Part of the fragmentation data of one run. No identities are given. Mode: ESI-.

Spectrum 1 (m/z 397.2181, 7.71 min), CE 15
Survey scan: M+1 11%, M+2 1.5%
- 96.957|11
- 96.963|10
- 99.925|10
- 138.891|13
- 145.062|9
- 149.019|13
- 152.904|14
- 174.864|7
- 176.998|12
- 198.859|7
- 209.091|9
- 221.152|22
- 221.873|7
- 222.153|7
- 289.106|14
- 301.105|7
- 315.789|10
- 355.062|10
- 356.065|12
- 362.898|12
- 371.757|17
- 397.221|100

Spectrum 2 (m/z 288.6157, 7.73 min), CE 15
- 80.026|6
- 81.954|3
- 96.958|5
- 96.961|23
- 100.935|8
- 108.055|3
- 124.008|5
- 143.009|3
- 150.106|70
- 151.103|4
- 151.111|16
- 151.872|3
- 152.107|4
- 161.137|5
- 173.007|7
- 173.013|5
- 173.094|83
- 173.789|5
- 174.095|4
- 175.106|13
- 179.141|11
- 187.014|6
- 191.105|40
- 209.877|3
- 211.112|6
- 223.076|8
- 227.855|4
- 235.091|5
- 245.114|100
- 245.725|4
- 246.116|16
- 281.250|6

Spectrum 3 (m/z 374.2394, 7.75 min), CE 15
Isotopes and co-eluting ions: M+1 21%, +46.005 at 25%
- 189.102|1
- 232.107|15
- 233.110|2
- 289.175|2
- 290.183|4
- 291.187|1
- 316.161|3
- 317.167|1
- 358.208|1
- 374.240|100

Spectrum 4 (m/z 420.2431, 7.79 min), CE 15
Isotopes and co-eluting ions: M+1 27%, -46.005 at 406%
- 174.864|1
- 200.884|1
- 232.109|1
- 233.155|1
- 289.172|1
- 290.177|1
- 290.184|1
- 318.181|1
- 325.976|1
- 354.115|1
- 356.244|2
- 374.239|100
- 375.243|36
- 376.250|1

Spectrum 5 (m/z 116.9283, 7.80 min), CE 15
- 99.925|100
- 100.924|11
- 101.931|6
- 116.930|31

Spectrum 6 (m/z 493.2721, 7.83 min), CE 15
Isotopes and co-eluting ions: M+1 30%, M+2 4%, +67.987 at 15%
- 85.029|1
- 113.023|1
- 114.029|1
- 317.241|1
- 328.092|1
- 376.247|1
- 400.733|1
- 475.261|1
- 493.271|100

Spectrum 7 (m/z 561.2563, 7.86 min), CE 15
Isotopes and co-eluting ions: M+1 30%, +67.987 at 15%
- 181.889|14
- 199.853|70
- 207.829|17
- 228.846|17
- 235.166|16
- 267.839|14
- 317.243|28
- 319.191|20
- 325.384|30
- 341.178|19
- 351.155|28
- 355.696|16
- 380.750|15
- 382.237|17
- 386.755|45
- 389.268|20
- 400.779|19
- 421.492|17
- 436.067|19
- 447.078|31
- 450.088|22
- 452.266|15
- 493.269|100
- 493.276|41
- 494.264|50
- 495.284|23
- 503.134|19
- 507.202|20
- 515.251|39
- 516.257|21

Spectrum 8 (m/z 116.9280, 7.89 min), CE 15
- 76.090|7
- 84.929|7
- 89.005|8
- 99.925|100
- 100.098|9
- 100.927|14
- 101.927|17
- 103.013|9
- 116.926|50
- 116.930|12

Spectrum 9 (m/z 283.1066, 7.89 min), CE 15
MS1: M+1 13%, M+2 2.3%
- 93.972|10
- 99.926|11
- 135.894|3
- 146.904|3
- 149.906|5
- 160.892|4
- 160.931|2
- 174.859|2
- 199.847|4
- 203.864|8
- 205.160|6
- 238.057|3
- 244.047|4
- 249.819|4
- 251.045|25
- 252.049|5
- 253.065|2
- 267.066|5
- 267.077|35
- 267.202|3
- 268.081|38
- 269.095|4
- 270.085|4
- 273.192|3
- 283.106|100

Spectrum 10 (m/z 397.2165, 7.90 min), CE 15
- 68.997|4
- 90.925|3
- 97.027|5
- 102.931|5
- 104.929|3
- 113.025|6
- 115.004|2
- 116.928|3
- 150.003|7
- 160.116|2
- 189.003|7
- 189.873|3
- 193.034|4
- 200.879|4
- 206.895|3
- 211.117|3
- 219.876|5
- 220.177|3
- 223.169|5
- 249.995|3
- 276.199|3
- 282.204|6
- 289.804|4
- 309.060|6
- 312.071|4
- 325.118|3
- 331.176|3
- 331.192|4
- 353.224|3
- 379.207|5
- 384.919|5
- 397.219|100

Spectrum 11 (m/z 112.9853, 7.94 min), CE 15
- 71.575|20
- 99.926|100
- 100.087|9

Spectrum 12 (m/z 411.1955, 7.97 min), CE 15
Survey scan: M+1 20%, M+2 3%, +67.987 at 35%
- 103.943|18
- 104.928|18
- 138.908|52
- 168.992|41
- 170.001|22
- 179.854|16
- 184.919|29
- 186.149|20
- 201.051|20
- 206.897|100
- 207.894|82
- 225.126|21
- 235.164|42
- 236.173|22
- 243.085|30
- 277.022|15
- 284.810|16
- 291.021|26
- 328.161|38
- 349.382|37
- 369.133|30
- 369.146|29
- 384.220|22

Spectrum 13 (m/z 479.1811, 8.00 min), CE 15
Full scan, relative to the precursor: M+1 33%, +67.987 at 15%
- 95.014|21
- 115.917|32
- 140.011|56
- 175.025|21
- 187.006|40
- 192.930|36
- 206.896|26
- 208.896|21
- 210.854|47
- 221.150|23
- 230.933|25
- 234.909|55
- 253.911|48
- 271.967|21
- 274.878|22
- 322.989|21
- 326.059|22
- 330.784|60
- 366.790|33
- 369.803|21
- 381.202|36
- 413.034|25
- 413.192|27
- 416.317|59
- 417.289|25
- 435.215|100

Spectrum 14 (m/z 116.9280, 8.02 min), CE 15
- 87.932|9
- 97.093|11
- 99.926|100
- 100.080|6
- 100.924|10
- 101.106|8
- 101.926|13
- 101.929|11
- 109.110|13
- 116.929|53

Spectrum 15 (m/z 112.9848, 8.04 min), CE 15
- 99.926|100
- 103.394|12

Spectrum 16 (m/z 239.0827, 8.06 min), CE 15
- 96.961|20
- 116.919|21
- 130.967|25
- 132.903|31
- 148.899|31
- 148.923|32
- 150.915|45
- 151.922|35
- 152.911|56
- 171.139|100

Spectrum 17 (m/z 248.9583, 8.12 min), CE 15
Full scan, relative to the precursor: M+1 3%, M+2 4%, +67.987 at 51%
- 106.030|84
- 116.929|100
- 148.899|100
- 179.957|100

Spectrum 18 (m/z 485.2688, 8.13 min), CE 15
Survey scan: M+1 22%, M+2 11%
- 96.963|9
- 98.025|6
- 101.016|8
- 108.926|6
- 112.988|8
- 196.869|5
- 233.996|12
- 268.144|4
- 272.050|10
- 283.106|7
- 293.793|5
- 308.770|13
- 381.223|6
- 381.722|5
- 383.754|6
- 406.219|7
- 448.234|6
- 485.269|100

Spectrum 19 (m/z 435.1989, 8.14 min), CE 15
- 148.112|67
- 195.944|70
- 236.840|100
- 252.792|89
- 287.010|63
- 302.100|85
- 347.103|70
- 364.292|70
- 369.197|85
- 370.303|59
- 409.233|89

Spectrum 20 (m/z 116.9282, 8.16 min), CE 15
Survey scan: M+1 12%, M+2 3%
- 70.877|23
- 99.926|100
- 100.925|23
- 105.941|10
- 116.929|97

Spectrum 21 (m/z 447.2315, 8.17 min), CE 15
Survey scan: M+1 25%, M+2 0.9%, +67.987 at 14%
- 114.065|5
- 143.073|5
- 152.895|5
- 154.943|8
- 170.888|6
- 172.990|5
- 208.897|6
- 250.832|9
- 250.841|4
- 253.214|5
- 289.855|4
- 305.836|5
- 315.154|6
- 355.797|11
- 363.107|7
- 401.135|5
- 439.973|6
- 447.233|100

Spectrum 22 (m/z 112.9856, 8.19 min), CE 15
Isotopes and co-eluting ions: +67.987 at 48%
- 99.926|100
- 100.045|11

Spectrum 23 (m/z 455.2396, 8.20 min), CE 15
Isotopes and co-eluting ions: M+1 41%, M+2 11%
- 92.903|1
- 96.960|7
- 96.964|2
- 98.954|1
- 102.934|1
- 136.886|1
- 138.908|2
- 176.925|2
- 198.859|1
- 199.850|1
- 206.896|3
- 219.087|1
- 230.887|2
- 234.846|2
- 236.844|1
- 274.883|1
- 290.738|1
- 293.288|1
- 304.903|1
- 311.229|1
- 327.260|1
- 336.787|1
- 345.280|1
- 359.228|1
- 360.762|1
- 384.392|1
- 389.264|2
- 391.280|8
- 400.240|1
- 411.246|2
- 412.235|1
- 427.314|1
- 428.074|1
- 455.239|100

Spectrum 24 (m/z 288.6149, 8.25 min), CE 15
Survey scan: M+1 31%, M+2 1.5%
- 79.958|100
- 150.905|50
- 155.859|49
- 159.893|100
- 176.862|50
- 178.187|100
- 216.950|50

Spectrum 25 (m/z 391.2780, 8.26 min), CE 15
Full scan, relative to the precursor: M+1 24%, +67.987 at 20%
- 102.948|32
- 102.952|10
- 116.931|11
- 132.903|11
- 165.023|15
- 175.012|31
- 176.168|16
- 177.099|9
- 183.011|49
- 199.203|9
- 199.852|9
- 215.166|14
- 219.071|11
- 229.083|13
- 232.080|10
- 232.986|40
- 242.908|9
- 245.162|12
- 248.100|73
- 256.847|11
- 259.053|14
- 270.862|13
- 286.685|22
- 288.166|12
- 290.058|22
- 300.129|14
- 305.171|65
- 325.179|100
- 326.190|31
- 332.153|10
- 332.745|10
- 333.209|15
- 372.221|35
- 372.228|24
- 373.227|49
- 391.280|11

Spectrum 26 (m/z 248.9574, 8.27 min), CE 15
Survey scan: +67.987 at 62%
- 137.892|53
- 159.895|44
- 161.910|100
- 184.002|100
- 186.028|44
- 193.865|42

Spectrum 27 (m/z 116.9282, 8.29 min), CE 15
- 54.010|19
- 63.026|8
- 75.109|8
- 92.993|13
- 99.925|100
- 100.060|7
- 100.927|7
- 101.924|28
- 104.141|14
- 116.928|48

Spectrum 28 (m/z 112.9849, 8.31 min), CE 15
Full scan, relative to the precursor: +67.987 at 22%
- 97.932|21
- 99.926|100
- 99.953|16
- 100.908|17

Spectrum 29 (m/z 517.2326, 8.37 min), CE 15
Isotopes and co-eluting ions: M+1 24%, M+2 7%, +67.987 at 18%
- 85.031|1
- 89.925|2
- 113.022|6
- 113.027|2
- 115.004|2
- 129.020|2
- 157.014|1
- 162.966|1
- 176.952|1
- 184.874|2
- 232.831|2
- 260.826|1
- 272.783|2
- 273.219|1
- 273.969|2
- 279.228|1
- 318.011|2
- 338.800|2
- 342.421|1
- 342.755|1
- 348.760|2
- 416.693|2
- 441.282|2
- 449.246|100
- 450.253|25
- 450.342|2
- 450.412|3
- 450.742|1
- 451.057|1
- 451.254|5
- 451.655|1
- 474.139|1
- 517.227|4
- 517.235|12

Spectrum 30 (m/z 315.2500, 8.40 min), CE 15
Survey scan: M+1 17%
- 112.985|100
- 139.889|76
- 158.926|41
- 164.013|59
- 191.844|44
- 256.005|34
- 273.732|44
- 296.230|95
- 300.862|37

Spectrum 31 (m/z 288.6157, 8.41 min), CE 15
- 79.956|71
- 98.940|59
- 100.934|55
- 112.932|79
- 172.951|97
- 200.845|76
- 206.896|100
- 211.029|52

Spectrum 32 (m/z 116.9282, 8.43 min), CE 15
- 99.926|89
- 100.038|23
- 101.932|17
- 116.928|100

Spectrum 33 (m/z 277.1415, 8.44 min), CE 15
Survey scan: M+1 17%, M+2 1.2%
- 196.061|100
- 218.875|40
- 222.037|52

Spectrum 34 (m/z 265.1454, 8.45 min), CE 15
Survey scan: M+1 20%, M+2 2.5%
- 83.051|19
- 96.960|45
- 122.974|10
- 265.145|100

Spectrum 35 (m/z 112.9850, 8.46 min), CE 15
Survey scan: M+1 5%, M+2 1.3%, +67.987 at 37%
- 99.926|100

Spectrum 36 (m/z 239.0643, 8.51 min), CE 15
- 83.932|15
- 99.925|23
- 115.919|34
- 132.905|15
- 148.892|18
- 150.915|14
- 164.070|15
- 176.034|27
- 177.038|24
- 207.038|100
- 214.094|14
- 224.039|51
- 239.067|99

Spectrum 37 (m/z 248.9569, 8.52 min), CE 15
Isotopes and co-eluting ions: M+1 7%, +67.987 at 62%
- 96.960|90
- 99.925|100
- 116.929|75

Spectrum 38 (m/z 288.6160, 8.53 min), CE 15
- 96.961|46
- 99.925|46
- 198.034|60
- 227.873|100
- 229.976|38

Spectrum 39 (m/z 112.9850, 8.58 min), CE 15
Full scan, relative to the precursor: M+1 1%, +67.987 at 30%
- 57.979|83
- 99.925|100
- 99.929|74
- 100.054|61

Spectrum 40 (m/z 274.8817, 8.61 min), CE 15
- 79.956|84
- 116.928|100
- 136.938|42
- 139.117|46
- 143.900|67
- 168.865|51
- 189.965|47
- 196.903|35

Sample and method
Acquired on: Waters SYNAPT G2-S
